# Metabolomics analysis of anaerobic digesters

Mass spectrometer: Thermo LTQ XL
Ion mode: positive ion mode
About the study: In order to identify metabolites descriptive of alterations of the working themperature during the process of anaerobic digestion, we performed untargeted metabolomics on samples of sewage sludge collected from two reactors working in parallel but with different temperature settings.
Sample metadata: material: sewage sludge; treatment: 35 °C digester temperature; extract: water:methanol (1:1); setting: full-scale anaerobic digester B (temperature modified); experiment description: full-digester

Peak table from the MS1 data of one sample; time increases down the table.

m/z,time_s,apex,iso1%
226.180,245,1.9e4,-
274.267,247,1.5e4,-
152.959,247,9.8e3,-
113.070,247,8.8e3,-
286.106,249,9.8e3,-
64.015,250,3.9e5,-
59.060,250,2.3e5,-
279.159,250,9.9e3,-
288.117,252,8.1e3,-
267.171,253,9.0e3,-
88.075,254,3.3e5,-
137.048,254,9.5e3,-
59.060,255,2.5e5,-
111.066,255,1.9e4,-
137.043,255,9.4e3,-
230.175,257,9.1e3,-
389.257,258,1.5e4,-
199.038,258,8.7e3,-
283.026,258,8.6e3,-
60.044,259,4.1e5,-
83.060,260,2.5e4,-
300.052,260,1.3e4,-
164.110,260,1.8e5,-
59.060,261,2.5e5,-
74.096,262,4.2e4,-
59.060,263,2.9e5,-
372.036,263,9.3e3,-
286.119,264,2.4e4,-
136.061,265,1.4e4,-
391.284,265,1.1e4,-
274.280,266,1.7e4,-
330.336,266,1.4e4,-
179.972,267,1.6e4,-
60.044,268,3.8e5,-
433.283,268,8.4e3,-
131.081,269,8.7e3,-
142.016,270,4.9e4,-
164.110,271,1.9e5,5
159.043,271,9.4e4,-
259.107,271,1.2e4,-
242.080,272,3.1e4,-
129.065,272,8.8e3,-
112.895,272,8.4e3,-
152.959,272,2.3e4,-
168.933,272,1.8e4,-
123.091,273,2.0e4,-
388.254,276,6.6e4,-
60.044,277,3.8e5,-
59.060,277,2.6e5,-
409.182,278,1.2e4,-
144.982,279,2.3e5,-
287.116,279,7.1e4,-
263.009,279,1.3e4,-
328.321,279,1.3e4,-
144.982,282,1.9e5,-
286.107,282,1.4e4,-
213.053,282,9.2e3,-
105.042,283,1.7e4,-
96.921,283,9.0e3,-
114.091,283,8.9e3,-
88.075,284,2.9e5,3
181.027,284,1.3e4,-
350.326,284,8.6e3,-
300.053,285,8.3e3,-
144.982,288,2.5e5,-
69.044,288,1.0e5,-
83.060,288,2.6e4,-
143.081,288,1.8e4,-
105.042,288,1.7e4,-
141.032,288,8.6e3,-
88.075,290,3.0e5,-
441.343,290,9.7e3,-
112.896,291,9.1e3,-
274.267,292,2.0e4,-
468.389,292,8.9e3,-
60.044,295,3.1e5,-
137.045,295,2.4e5,-
88.075,296,2.9e5,-
144.982,296,2.7e5,-
452.394,296,8.1e3,-
101.071,296,6.7e4,-
288.117,296,9.0e3,-
286.105,297,1.1e4,-
286.108,299,1.3e4,-
166.072,299,1.1e4,-
59.060,301,3.3e5,-
88.075,302,2.9e5,-
438.378,302,1.2e4,-
274.279,303,2.5e4,-
118.086,303,2.1e4,-
415.324,303,1.1e4,-
482.404,304,1.6e4,-
164.110,305,2.6e5,4
171.149,305,5.9e4,-
269.080,305,4.7e4,-
515.242,305,2.4e4,47
161.091,305,1.4e4,-
350.290,305,1.1e4,-
60.044,306,3.5e5,-
59.060,306,3.0e5,-
